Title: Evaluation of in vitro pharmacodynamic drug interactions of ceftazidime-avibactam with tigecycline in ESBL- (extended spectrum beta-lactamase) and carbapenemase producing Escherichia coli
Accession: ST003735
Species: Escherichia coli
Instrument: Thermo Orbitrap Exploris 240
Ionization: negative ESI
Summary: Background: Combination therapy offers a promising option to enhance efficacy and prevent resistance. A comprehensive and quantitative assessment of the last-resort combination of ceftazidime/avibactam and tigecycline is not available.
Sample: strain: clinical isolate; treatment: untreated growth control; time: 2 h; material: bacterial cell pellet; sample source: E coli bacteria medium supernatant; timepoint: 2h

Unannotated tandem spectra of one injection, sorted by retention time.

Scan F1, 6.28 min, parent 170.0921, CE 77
41.9101 12
72.0093 58
85.0128 13
153.0658 100
170.0924 57

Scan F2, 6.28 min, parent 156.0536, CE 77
47.9996 7
49.9953 100
73.5222 4
74.0848 3
104.2573 3
119.7036 3
140.7712 3
145.7074 4

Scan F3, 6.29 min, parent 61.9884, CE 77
45.9935 6
61.9885 100

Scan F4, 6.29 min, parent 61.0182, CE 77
61.0182 100

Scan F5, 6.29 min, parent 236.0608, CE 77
59.0139 100
105.0507 8
109.0024 8
154.0580 58

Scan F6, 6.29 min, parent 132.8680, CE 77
57.0345 3
61.2057 2
91.6815 2
119.9977 2
132.8681 100

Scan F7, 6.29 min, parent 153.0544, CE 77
46.9962 13
47.9995 100
64.2107 4
75.7257 3
77.2365 3
94.5747 3

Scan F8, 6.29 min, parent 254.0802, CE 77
172.9915 100

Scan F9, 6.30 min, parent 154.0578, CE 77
47.9995 100
154.0579 5

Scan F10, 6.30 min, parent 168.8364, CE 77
41.5486 4
67.7661 3
168.8366 100

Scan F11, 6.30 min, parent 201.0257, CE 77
59.0139 100
157.0358 6
201.0250 6

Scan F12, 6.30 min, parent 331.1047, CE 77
53.7741 11
79.3472 12
99.4188 14
154.0579 100
155.5767 13
246.4617 12
313.7056 13

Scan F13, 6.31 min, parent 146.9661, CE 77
45.9935 4
61.9884 100

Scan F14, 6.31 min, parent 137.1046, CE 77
71.9606 2
137.1048 100

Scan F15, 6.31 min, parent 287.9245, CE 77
94.1299 11
154.0580 35
174.0625 10
181.8655 14
221.9111 13
251.9478 100
287.9265 13

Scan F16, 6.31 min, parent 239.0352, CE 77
61.9885 100
64.6778 5
64.8068 4
69.0447 4
84.8365 4
84.9637 4

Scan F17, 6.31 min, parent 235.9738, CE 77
59.0139 100
105.0504 9
154.0580 56
177.0905 9

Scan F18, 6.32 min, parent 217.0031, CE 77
59.0139 100
174.9926 30
217.0028 9

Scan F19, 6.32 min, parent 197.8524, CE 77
45.9936 4
61.9884 100

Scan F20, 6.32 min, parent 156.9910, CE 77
59.0139 100
100.0325 6
101.0122 7

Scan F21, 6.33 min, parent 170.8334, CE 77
63.0435 1
66.0518 1
95.0448 1
170.8336 100

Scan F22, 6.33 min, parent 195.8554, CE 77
45.9937 5
61.9885 100
112.9090 3

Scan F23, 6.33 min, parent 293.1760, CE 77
192.1157 12
220.1469 64
221.1548 100
236.1057 57

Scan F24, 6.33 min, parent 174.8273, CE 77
40.2376 5
65.0162 6
69.0729 7
99.3774 6
116.6513 6
159.7809 6
174.8286 100

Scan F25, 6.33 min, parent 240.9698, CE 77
59.0140 100
61.9883 21
66.8992 12
72.0216 10
222.2307 12
227.1426 12

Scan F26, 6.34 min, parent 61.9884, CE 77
45.9935 7
61.9885 100

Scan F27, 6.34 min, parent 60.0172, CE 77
60.0173 100

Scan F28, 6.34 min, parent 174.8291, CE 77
59.0140 5
64.6836 5
69.5271 5
94.5323 5
96.2200 6
174.8287 100

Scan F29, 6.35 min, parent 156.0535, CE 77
46.4844 5
49.9953 100
51.7393 6
79.5754 5
80.7115 6
81.3941 5

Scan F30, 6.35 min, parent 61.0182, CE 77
61.0182 100

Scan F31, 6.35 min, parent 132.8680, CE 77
41.4507 2
46.1180 2
64.4124 2
115.2595 3
132.8681 100

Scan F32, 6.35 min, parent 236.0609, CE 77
59.0140 100
67.5424 6
95.4376 6
154.0578 58
192.4499 6

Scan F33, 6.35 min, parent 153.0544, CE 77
46.9962 17
47.5422 5
47.9995 100
137.0462 4

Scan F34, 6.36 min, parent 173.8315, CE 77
61.9883 38
152.1470 22
173.8315 100

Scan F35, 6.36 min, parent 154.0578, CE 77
47.9995 100
154.0581 5

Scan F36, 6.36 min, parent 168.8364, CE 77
49.2349 3
51.1385 2
52.6132 3
58.7444 2
125.3389 3
153.0186 2
155.2807 2
168.8365 100

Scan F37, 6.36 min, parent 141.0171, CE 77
59.0139 100

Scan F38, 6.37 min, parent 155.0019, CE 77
48.9990 100
52.1096 84
66.0873 78
95.2577 70

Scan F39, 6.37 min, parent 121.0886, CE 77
40.8987 9
45.4731 8
55.7435 8
66.2248 8
89.6085 8
90.7798 8
95.3263 10
121.0887 100

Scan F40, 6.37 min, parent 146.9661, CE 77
45.9935 4
61.9885 100

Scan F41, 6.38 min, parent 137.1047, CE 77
93.0347 2
93.0457 2
94.9810 2
121.9110 1
137.1048 100

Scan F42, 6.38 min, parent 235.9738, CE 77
59.0139 100
81.1086 8
87.9879 8
154.0580 30

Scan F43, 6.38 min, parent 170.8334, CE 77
152.5165 1
170.8335 100

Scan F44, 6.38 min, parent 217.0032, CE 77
59.0139 100
174.9929 27
217.0037 6

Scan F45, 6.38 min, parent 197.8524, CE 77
61.9885 100
197.8537 3

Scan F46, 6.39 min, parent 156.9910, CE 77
59.0139 100
81.1034 6
89.9516 6

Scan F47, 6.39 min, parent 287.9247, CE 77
51.2237 51
52.7263 50
78.5808 47
81.5443 46
251.9477 100

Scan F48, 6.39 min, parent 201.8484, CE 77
50.2943 6
53.4101 6
59.0139 81
60.0174 14
61.9885 100
86.3085 6
136.7255 7

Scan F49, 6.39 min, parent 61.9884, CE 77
45.9935 6
61.9885 100

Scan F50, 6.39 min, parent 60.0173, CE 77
60.0173 100

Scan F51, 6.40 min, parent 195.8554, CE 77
45.9936 5
61.9884 100
195.8561 4

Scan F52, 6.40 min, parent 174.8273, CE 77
41.4611 4
41.6799 4
42.3748 4
47.1428 4
51.8704 4
66.8732 5
119.8737 4
138.6352 4
174.8285 100

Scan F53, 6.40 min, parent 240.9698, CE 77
59.0139 100
64.5024 13
124.6414 12

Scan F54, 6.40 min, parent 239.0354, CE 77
56.2419 8
61.9885 100
79.7877 9
87.4652 10
97.7915 10
102.0314 8
175.3854 10
191.2832 10

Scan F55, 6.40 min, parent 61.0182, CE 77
61.0182 100

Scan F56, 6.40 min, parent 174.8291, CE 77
59.0137 6
66.0298 5
108.1474 5
174.8287 100

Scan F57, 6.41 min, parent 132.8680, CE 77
52.4679 2
63.1843 3
78.3222 3
96.0765 2
132.8680 100

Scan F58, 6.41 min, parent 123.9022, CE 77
107.2725 7
123.9023 100

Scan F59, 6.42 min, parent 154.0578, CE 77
47.9995 100
154.0573 3

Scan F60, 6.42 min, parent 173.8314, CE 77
48.1103 29
51.4387 33
56.9527 26
62.2717 25
69.3290 28
80.3573 30
84.2256 27
122.4102 25
125.0517 26
126.4394 30
173.8325 100

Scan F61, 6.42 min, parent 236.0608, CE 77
59.0139 100
65.9701 8
101.8540 8
132.9707 9
154.0583 23
172.9625 7

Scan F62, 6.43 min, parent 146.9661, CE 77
45.9936 4
61.9885 100

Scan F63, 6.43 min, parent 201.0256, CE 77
59.0139 100
61.9886 4
157.0355 8
201.0258 8
